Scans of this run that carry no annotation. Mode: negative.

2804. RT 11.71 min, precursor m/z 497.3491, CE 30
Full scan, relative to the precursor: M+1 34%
m/z: 64.902, 96.960, 230.950, 307.192, 451.308
Rel. Int.: 13, 100, 15, 14, 20

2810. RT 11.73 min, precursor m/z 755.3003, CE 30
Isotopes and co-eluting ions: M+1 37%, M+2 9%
m/z: 121.030, 296.755, 355.160, 457.926, 578.938
Rel. Int.: 98, 95, 100, 100, 89

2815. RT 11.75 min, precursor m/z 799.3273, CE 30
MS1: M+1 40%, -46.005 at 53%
m/z: 59.629, 70.620, 82.008, 99.300, 309.950, 436.034
Rel. Int.: 79, 91, 75, 69, 88, 100

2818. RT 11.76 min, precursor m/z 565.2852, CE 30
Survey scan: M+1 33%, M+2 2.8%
m/z: 62.924, 67.933, 67.937, 535.238, 565.285
Rel. Int.: 1, 1, 1, 2, 100

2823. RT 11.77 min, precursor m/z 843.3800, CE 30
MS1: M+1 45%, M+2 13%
m/z: 121.030, 332.761, 354.232, 754.316
Rel. Int.: 100, 80, 92, 99

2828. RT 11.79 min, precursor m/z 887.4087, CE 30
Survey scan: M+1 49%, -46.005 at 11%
m/z: 119.133, 179.207, 255.110, 270.792, 772.185
Rel. Int.: 67, 62, 78, 80, 100

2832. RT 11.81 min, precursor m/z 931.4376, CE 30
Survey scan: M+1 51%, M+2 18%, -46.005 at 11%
m/z: 111.989, 116.917, 772.697, 931.434
Rel. Int.: 60, 51, 100, 78

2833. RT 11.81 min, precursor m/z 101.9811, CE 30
m/z: 67.781, 97.439
Rel. Int.: 100, 51

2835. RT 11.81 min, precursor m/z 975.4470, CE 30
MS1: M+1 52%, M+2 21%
m/z: 173.995, 184.051, 248.239, 332.766, 503.031, 520.294, 551.403, 672.120
Rel. Int.: 63, 69, 82, 82, 76, 99, 77, 100

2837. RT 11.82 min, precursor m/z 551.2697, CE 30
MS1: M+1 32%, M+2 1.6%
m/z: 96.960, 200.248, 294.943, 370.094, 385.263, 461.274, 521.225, 530.663, 551.264
Rel. Int.: 7, 1, 1, 1, 1, 1, 2, 1, 100

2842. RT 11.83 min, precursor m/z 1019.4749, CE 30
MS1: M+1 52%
m/z: 104.113, 121.030, 185.157, 416.670
Rel. Int.: 62, 100, 63, 66

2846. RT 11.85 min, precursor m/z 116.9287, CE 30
m/z: 51.283, 51.349, 52.560, 57.887, 59.647, 61.104, 63.524, 67.992, 97.441
Rel. Int.: 13, 12, 12, 14, 14, 15, 14, 100, 50

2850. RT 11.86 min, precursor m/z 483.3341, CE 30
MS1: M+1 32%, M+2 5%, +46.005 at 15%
m/z: 61.989, 82.066, 96.960, 249.900, 255.234, 483.337
Rel. Int.: 25, 17, 28, 15, 63, 100

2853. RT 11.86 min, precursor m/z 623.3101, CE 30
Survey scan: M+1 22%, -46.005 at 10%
m/z: 78.959, 90.038, 187.118, 196.134, 255.150, 261.163, 287.142, 305.149, 323.161, 561.308
Rel. Int.: 31, 29, 30, 48, 51, 96, 42, 33, 78, 100

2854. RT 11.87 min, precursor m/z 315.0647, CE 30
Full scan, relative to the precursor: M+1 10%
m/z: 131.030, 151.037, 171.043, 175.020, 195.027, 215.033, 235.039, 255.045, 275.051, 315.064
Rel. Int.: 13, 48, 9, 52, 100, 91, 78, 53, 56, 20

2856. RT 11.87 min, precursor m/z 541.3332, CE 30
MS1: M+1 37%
m/z: 120.013, 311.207, 398.238
Rel. Int.: 100, 6, 20

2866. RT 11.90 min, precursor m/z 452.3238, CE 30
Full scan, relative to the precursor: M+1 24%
m/z: 68.013, 68.018, 238.131, 309.210, 362.293, 406.270, 406.319, 407.281, 425.292, 452.324
Rel. Int.: 21, 43, 18, 14, 61, 37, 14, 100, 12, 65

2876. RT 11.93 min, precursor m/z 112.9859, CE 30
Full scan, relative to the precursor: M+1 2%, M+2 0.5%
m/z: 60.822, 80.316
Rel. Int.: 97, 100

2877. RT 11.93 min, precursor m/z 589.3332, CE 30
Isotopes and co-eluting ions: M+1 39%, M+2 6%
m/z: 120.013, 120.082, 134.029, 446.236
Rel. Int.: 100, 5, 4, 14

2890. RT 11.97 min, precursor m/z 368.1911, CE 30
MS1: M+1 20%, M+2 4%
m/z: 120.013, 168.021, 203.181, 246.225, 290.215, 319.269, 324.200
Rel. Int.: 100, 16, 20, 27, 57, 17, 33

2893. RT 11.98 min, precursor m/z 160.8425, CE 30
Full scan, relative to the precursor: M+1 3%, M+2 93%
m/z: 59.014, 61.988, 64.052, 70.012, 73.030, 91.129, 160.842
Rel. Int.: 1, 1, 2, 2, 5, 1, 100

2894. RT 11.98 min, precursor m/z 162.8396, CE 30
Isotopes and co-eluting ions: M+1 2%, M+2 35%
m/z: 60.144, 64.362, 68.456, 96.726, 97.438, 97.443, 105.878, 113.757, 119.521, 162.840
Rel. Int.: 3, 3, 11, 3, 7, 3, 2, 3, 3, 100

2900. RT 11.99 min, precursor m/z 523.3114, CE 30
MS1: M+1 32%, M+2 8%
m/z: 67.903, 67.907, 96.960, 130.829, 523.311
Rel. Int.: 1, 1, 11, 1, 100

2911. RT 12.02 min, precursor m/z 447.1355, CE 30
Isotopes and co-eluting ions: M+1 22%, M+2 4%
m/z: 67.904, 78.959, 149.001, 158.926, 179.012, 186.815, 398.794, 403.286, 418.203, 447.135
Rel. Int.: 5, 5, 4, 1, 1, 1, 1, 4, 1, 100

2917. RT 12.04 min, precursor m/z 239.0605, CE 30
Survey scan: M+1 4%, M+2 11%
m/z: 91.022, 223.029, 224.030
Rel. Int.: 7, 100, 6

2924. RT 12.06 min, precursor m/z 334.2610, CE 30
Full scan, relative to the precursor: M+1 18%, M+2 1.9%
m/z: 67.841, 67.844, 67.847, 67.850, 68.392, 68.397, 97.438, 97.443, 127.700, 228.004
Rel. Int.: 38, 80, 63, 58, 60, 100, 64, 49, 33, 33

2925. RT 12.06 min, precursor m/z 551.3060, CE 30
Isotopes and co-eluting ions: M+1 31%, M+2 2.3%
m/z: 96.960, 123.834, 284.224, 551.310
Rel. Int.: 5, 1, 1, 100

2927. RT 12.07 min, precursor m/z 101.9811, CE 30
m/z: 60.464, 97.441
Rel. Int.: 100, 100

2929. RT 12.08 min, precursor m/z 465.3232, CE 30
m/z: 67.923, 73.030, 96.960, 329.251, 347.260, 401.310, 421.297
Rel. Int.: 6, 69, 100, 5, 10, 7, 4

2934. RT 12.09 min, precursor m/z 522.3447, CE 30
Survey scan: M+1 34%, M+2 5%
m/z: 84.009, 96.960
Rel. Int.: 100, 7

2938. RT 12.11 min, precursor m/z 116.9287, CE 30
m/z: 60.013, 67.855, 67.859, 76.091, 97.440
Rel. Int.: 16, 38, 100, 14, 65

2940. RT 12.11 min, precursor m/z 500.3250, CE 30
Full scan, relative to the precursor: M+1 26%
m/z: 61.988, 64.895, 67.907, 71.908, 96.960, 180.133, 229.169, 393.335, 500.321
Rel. Int.: 100, 7, 40, 7, 10, 6, 7, 8, 44

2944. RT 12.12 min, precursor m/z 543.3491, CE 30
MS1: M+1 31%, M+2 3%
m/z: 120.013, 313.222, 400.254
Rel. Int.: 100, 6, 29

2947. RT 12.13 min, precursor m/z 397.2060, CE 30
m/z: 96.960, 353.269, 397.208
Rel. Int.: 62, 7, 100

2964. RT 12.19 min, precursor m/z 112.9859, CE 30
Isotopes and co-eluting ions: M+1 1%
m/z: 51.363, 51.441, 51.943, 68.722, 94.459
Rel. Int.: 98, 83, 100, 86, 90

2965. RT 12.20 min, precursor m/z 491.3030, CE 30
m/z: 61.989, 84.009, 96.960, 144.999, 252.138, 372.280, 407.281, 447.313, 491.300
Rel. Int.: 5, 6, 13, 4, 16, 4, 9, 14, 100

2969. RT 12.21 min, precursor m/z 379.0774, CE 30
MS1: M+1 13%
m/z: 175.037, 199.020, 219.027, 239.033, 259.039, 279.046, 299.052, 319.059, 339.064, 379.077
Rel. Int.: 21, 35, 100, 64, 79, 62, 67, 50, 20, 36

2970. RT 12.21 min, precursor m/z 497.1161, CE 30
m/z: 96.960, 415.099, 470.104, 497.117
Rel. Int.: 100, 7, 10, 59

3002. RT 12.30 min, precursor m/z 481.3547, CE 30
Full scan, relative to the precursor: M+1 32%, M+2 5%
m/z: 67.912, 96.960, 152.996, 211.135, 385.846, 481.355
Rel. Int.: 54, 13, 12, 8, 9, 100

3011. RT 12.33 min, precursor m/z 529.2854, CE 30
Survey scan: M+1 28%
m/z: 91.107, 96.960, 317.218, 387.409, 395.934, 529.283
Rel. Int.: 2, 6, 2, 2, 2, 100

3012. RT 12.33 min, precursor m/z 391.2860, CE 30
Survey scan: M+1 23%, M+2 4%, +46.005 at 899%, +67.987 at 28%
m/z: 391.286
Rel. Int.: 100

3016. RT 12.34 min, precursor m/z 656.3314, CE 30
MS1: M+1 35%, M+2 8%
m/z: 61.989, 257.166, 593.336
Rel. Int.: 100, 4, 14

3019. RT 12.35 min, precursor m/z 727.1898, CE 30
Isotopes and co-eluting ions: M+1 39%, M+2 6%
m/z: 149.990, 216.853, 598.445, 677.634
Rel. Int.: 80, 80, 100, 100

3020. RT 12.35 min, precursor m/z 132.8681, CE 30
m/z: 52.027, 59.547, 67.958, 74.907, 75.758, 97.436, 97.442, 103.693, 108.832, 120.384
Rel. Int.: 16, 14, 100, 13, 15, 22, 39, 14, 15, 14

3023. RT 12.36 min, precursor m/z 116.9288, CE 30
m/z: 56.196
Rel. Int.: 100

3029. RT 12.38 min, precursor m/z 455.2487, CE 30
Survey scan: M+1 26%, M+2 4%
m/z: 96.960, 455.248
Rel. Int.: 36, 100

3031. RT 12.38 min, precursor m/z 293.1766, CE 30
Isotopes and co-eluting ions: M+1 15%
m/z: 71.014, 220.147, 221.155, 222.159, 236.106, 237.109, 293.178
Rel. Int.: 8, 38, 100, 5, 95, 6, 41

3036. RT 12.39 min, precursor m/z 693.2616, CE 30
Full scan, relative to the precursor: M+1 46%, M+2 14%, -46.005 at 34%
m/z: 115.921, 121.030, 142.945, 343.076, 345.091, 478.176, 559.030, 647.247, 649.044, 693.252
Rel. Int.: 60, 40, 46, 37, 30, 24, 28, 100, 24, 55

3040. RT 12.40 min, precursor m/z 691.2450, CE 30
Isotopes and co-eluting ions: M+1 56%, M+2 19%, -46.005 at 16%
m/z: 343.075, 425.082, 432.175, 458.158, 476.166, 520.156, 625.215, 645.240, 646.243, 691.245
Rel. Int.: 82, 62, 21, 11, 60, 31, 11, 100, 14, 82

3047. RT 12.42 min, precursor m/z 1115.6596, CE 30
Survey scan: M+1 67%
m/z: 96.960, 523.312, 524.315
Rel. Int.: 7, 100, 11

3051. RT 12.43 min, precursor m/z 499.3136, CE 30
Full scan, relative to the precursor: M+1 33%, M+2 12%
m/z: 55.901, 78.959, 92.910, 96.960, 98.956, 191.898, 245.102, 437.309, 481.068, 499.309
Rel. Int.: 1, 4, 2, 9, 2, 2, 2, 3, 4, 100

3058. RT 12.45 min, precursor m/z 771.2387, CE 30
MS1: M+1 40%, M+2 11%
m/z: 163.887, 186.127, 223.115, 309.932, 325.044, 734.544
Rel. Int.: 85, 67, 100, 77, 75, 89

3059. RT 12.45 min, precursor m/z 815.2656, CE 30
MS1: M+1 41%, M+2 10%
m/z: 61.473, 65.268, 70.624, 154.869, 441.369
Rel. Int.: 88, 81, 83, 98, 100

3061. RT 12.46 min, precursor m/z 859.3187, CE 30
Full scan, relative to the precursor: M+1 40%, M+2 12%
m/z: 111.004, 196.885, 222.929, 392.382, 409.166
Rel. Int.: 53, 67, 100, 74, 60

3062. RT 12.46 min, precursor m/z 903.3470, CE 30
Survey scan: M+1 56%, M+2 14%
m/z: 504.546, 600.757, 611.286, 768.513, 771.937
Rel. Int.: 82, 100, 91, 93, 95

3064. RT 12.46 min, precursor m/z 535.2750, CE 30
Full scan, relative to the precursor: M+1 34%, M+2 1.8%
m/z: 60.975, 84.009, 96.960, 162.892, 172.158, 460.728, 535.274
Rel. Int.: 1, 2, 11, 1, 1, 1, 100

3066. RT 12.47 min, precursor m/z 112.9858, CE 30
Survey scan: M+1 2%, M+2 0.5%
m/z: 61.039, 61.563, 77.974
Rel. Int.: 100, 98, 88

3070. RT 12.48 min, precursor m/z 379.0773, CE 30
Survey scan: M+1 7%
m/z: 219.028, 239.034, 279.047, 299.053, 311.224, 319.058, 335.260, 339.066, 359.070, 379.077
Rel. Int.: 44, 48, 48, 88, 41, 52, 52, 55, 63, 100

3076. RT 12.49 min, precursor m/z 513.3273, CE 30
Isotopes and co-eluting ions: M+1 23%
m/z: 57.036, 57.039, 61.989, 96.960, 179.923, 464.847, 513.332
Rel. Int.: 2, 4, 3, 17, 1, 1, 100

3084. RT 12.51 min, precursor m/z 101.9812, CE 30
m/z: 62.126, 67.939, 83.458, 84.310, 97.436, 97.443
Rel. Int.: 11, 100, 11, 11, 19, 30

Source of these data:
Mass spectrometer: Thermo Scientific Q Exactive Plus
